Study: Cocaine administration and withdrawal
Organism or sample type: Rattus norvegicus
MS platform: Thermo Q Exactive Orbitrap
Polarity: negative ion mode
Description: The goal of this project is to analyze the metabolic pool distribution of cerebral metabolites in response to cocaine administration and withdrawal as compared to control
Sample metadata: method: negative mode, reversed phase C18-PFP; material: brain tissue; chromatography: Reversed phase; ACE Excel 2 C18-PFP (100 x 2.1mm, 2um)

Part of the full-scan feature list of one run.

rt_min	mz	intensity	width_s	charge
4.12	593.0	1.2e4	3	-
4.12	340.2	5.9e3	2	-
4.13	614.9	7.8e3	4	1
4.13	767.5	7.8e3	2	-
4.13	870.8	6.4e3	2	-
4.13	815.6	6.3e3	4	1
4.13	771.1	5.6e3	1	1
4.14	274.1	3.0e4	2	1
4.14	594.3	1.5e4	2	1
4.14	141.1	1.5e4	2	-
4.14	906.6	1.3e4	2	1
4.14	629.0	1.0e4	1	-
4.14	838.6	1.0e4	3	-
4.14	819.3	1.0e4	1	-
4.14	442.3	9.7e3	2	-
4.14	305.2	8.7e3	2	1
4.14	616.2	7.5e3	2	1
4.14	700.7	2.3e4	2	-
4.14	145.0	1.0e4	41	1
4.14	296.4	9.3e3	3	-
4.14	869.9	6.7e3	2	-
4.15	681.7	1.3e4	1	-
4.15	768.4	1.0e4	2	-
4.15	949.9	8.5e3	3	-
4.15	294.2	7.8e3	2	-
4.15	362.3	6.0e3	4	-
4.16	410.2	2.6e4	2	1
4.17	127.1	7.0e3	2	-
4.17	466.2	1.3e4	2	1
4.17	393.2	7.2e3	2	1
4.17	356.8	5.7e3	3	-
4.17	549.8	5.6e3	3	-
4.18	528.4	7.7e3	4	-
4.18	589.3	5.9e3	2	1
4.19	314.2	1.1e4	2	-
4.21	471.4	3.0e4	3	1
4.21	235.2	5.6e3	3	-
4.21	385.1	1.7e4	2	1
4.21	257.2	9.8e3	2	-
4.21	411.2	5.9e3	2	-
4.22	446.4	2.9e4	2	1
4.22	493.4	6.6e3	4	-
4.22	468.4	5.8e3	2	-
4.23	307.2	1.0e4	2	-
4.23	349.2	5.9e3	2	-
4.24	596.3	1.1e4	2	1
4.25	436.3	7.7e3	3	-
4.25	224.2	9.5e3	2	-
4.26	804.1	3.4e4	2	1
4.26	602.8	1.6e4	2	-
4.27	413.3	2.2e4	2	-
4.28	281.2	2.3e4	3	1
4.28	357.3	2.2e4	2	1
4.28	431.2	2.0e4	2	1
4.31	549.4	3.5e4	2	1
4.31	571.5	6.3e3	2	-
4.32	471.4	9.3e3	2	-
4.32	299.2	9.3e3	2	-
4.32	250.7	8.6e3	12	-
4.32	347.3	7.4e3	2	-
4.32	334.6	5.6e3	9	-
4.32	411.3	5.6e3	4	-
4.33	487.3	1.8e4	2	-
4.33	404.3	1.2e4	2	1
4.33	488.3	1.0e4	2	-
4.33	509.4	6.5e3	2	-
4.34	314.1	1.4e4	2	-
4.35	423.3	1.3e4	3	-
4.35	410.2	8.8e3	4	-
4.35	520.3	6.3e3	3	1
4.35	445.3	6.0e3	3	-
4.36	227.2	1.1e4	5	-
4.36	477.3	6.7e3	2	-
4.36	744.8	1.6e4	2	1
4.37	226.2	1.3e4	2	-
4.37	329.2	8.3e3	3	-
4.37	342.0	6.8e3	3	-
4.37	435.2	6.5e3	2	-
4.38	351.2	1.5e4	2	1
4.38	252.1	1.0e4	3	-
4.38	242.1	9.5e3	2	-
4.39	519.2	7.0e3	2	-
4.40	307.2	3.9e4	2	1
4.40	142.1	3.1e4	2	-
4.40	391.0	1.2e4	2	1
4.40	413.2	1.1e4	2	-
4.40	206.1	1.0e4	2	-
4.40	496.5	9.6e3	2	-
4.40	325.3	5.6e3	3	-
4.41	331.2	3.4e4	2	1
4.42	297.2	1.8e4	2	1
4.43	346.0	9.9e3	2	-
4.43	350.2	7.0e3	3	-
4.44	970.7	1.3e4	3	1
4.45	188.2	7.1e3	3	-
4.45	189.1	6.5e3	3	-
4.46	493.3	3.5e4	2	1
4.46	235.2	2.8e4	2	-
4.46	304.2	1.5e4	2	1
4.46	187.1	1.3e4	2	-
